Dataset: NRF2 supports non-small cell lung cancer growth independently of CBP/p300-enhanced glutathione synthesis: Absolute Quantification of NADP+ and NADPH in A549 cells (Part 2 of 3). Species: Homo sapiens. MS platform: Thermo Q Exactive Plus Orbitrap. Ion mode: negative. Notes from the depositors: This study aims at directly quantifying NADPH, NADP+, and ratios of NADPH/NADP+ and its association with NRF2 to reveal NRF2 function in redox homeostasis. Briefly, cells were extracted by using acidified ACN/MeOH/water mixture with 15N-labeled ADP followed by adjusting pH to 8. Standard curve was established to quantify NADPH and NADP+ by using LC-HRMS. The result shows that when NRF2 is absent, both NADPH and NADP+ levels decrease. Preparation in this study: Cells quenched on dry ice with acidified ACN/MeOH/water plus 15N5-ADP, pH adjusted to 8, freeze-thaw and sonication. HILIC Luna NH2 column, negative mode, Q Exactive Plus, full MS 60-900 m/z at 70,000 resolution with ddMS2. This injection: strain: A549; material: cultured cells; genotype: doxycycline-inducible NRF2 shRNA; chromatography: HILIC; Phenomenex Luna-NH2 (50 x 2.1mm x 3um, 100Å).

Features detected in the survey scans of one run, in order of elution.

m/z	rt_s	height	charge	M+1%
82.954	206	9.0e5	-	-
79.958	206	1.6e5	-	-
744.761	206	8.9e4	-	-
668.767	206	7.2e4	-	-
608.837	206	6.8e4	-	-
548.807	207	2.0e5	-	-
79.964	207	1.7e5	-	-
456.848	207	1.5e5	-	-
646.784	207	1.2e5	-	-
180.977	207	1.2e5	-	-
194.959	207	1.2e5	-	-
436.802	207	1.1e5	-	-
472.810	207	9.8e4	-	-
472.825	207	9.0e4	-	-
356.862	207	8.7e4	-	-
589.813	207	7.9e4	-	-
258.926	207	7.2e4	-	-
61.021	207	6.9e4	-	-
434.866	207	3.8e5	-	-
256.894	207	2.4e5	-	-
97.974	207	1.9e5	-	-
218.933	207	9.7e4	-	-
393.857	207	8.0e4	-	-
256.963	207	8.0e4	-	-
578.822	207	7.0e4	-	-
638.801	207	6.9e4	-	-
80.963	207	1.1e6	-	-
298.932	207	4.8e5	-	-
510.860	207	2.4e5	-	-
276.895	207	1.7e5	-	-
79.958	207	1.4e5	-	-
140.977	207	1.1e5	-	-
488.878	207	9.8e4	-	-
270.065	207	9.0e4	-	-
214.883	207	8.7e4	-	-
156.997	207	8.2e4	-	-
98.974	208	1.0e6	-	-
336.888	208	7.6e5	-	-
164.957	208	6.9e5	-	-
98.956	208	2.2e5	-	-
258.952	208	9.7e4	-	-
158.926	208	8.3e5	-	-
474.813	208	1.9e5	-	-
340.859	208	6.8e4	-	-
412.884	208	1.0e6	-	-
198.918	208	7.1e5	-	-
175.947	208	5.5e5	-	-
428.848	208	5.4e5	-	-
414.846	208	5.1e5	-	-
294.928	208	3.7e5	-	-
432.857	208	3.1e5	-	-
237.902	208	3.0e5	-	-
526.826	208	2.9e5	-	-
512.823	208	2.7e5	-	-
630.819	208	2.0e5	-	-
238.982	208	1.3e5	-	-
570.789	208	1.1e5	-	-
278.898	208	1.0e5	-	-
728.796	208	7.9e4	-	-
256.950	208	6.9e4	-	-
300.866	208	6.8e4	-	-
236.948	208	6.8e5	-	-
532.842	208	3.0e5	-	-
624.802	208	1.7e5	-	-
232.903	208	1.5e5	-	-
554.824	208	1.2e5	-	-
294.906	208	8.8e4	-	-
514.780	208	8.7e4	-	-
98.974	209	1.1e6	-	-
238.900	209	2.0e5	-	-
375.847	209	1.1e5	-	-
294.849	209	1.2e5	-	-
293.928	209	7.8e4	-	-
136.933	209	7.3e4	-	-
178.885	209	1.8e6	-	-
390.901	209	1.0e6	-	-
330.871	209	9.5e5	-	-
312.860	209	8.6e5	-	-
296.886	209	4.9e5	-	-
426.013	209	4.7e5	-	-
374.918	209	2.6e5	-	-
141.012	209	2.4e5	-	-
179.885	209	2.0e5	-	-
179.976	209	1.9e5	-	-
354.839	209	1.5e5	1	22
194.939	210	8.2e5	-	-
197.895	210	4.5e5	1	15
450.830	210	3.8e5	-	-
318.877	210	3.6e5	-	-
198.894	210	9.9e4	-	-
96.976	210	1.8e5	-	-
240.943	211	3.2e5	-	-
191.020	211	1.7e5	-	-
262.925	211	1.0e5	-	-
376.835	211	7.6e4	-	-
260.888	211	6.8e4	-	-
336.878	211	1.4e5	-	-
335.879	211	1.1e5	-	-
394.846	212	8.9e5	-	-
98.974	212	7.4e5	-	-
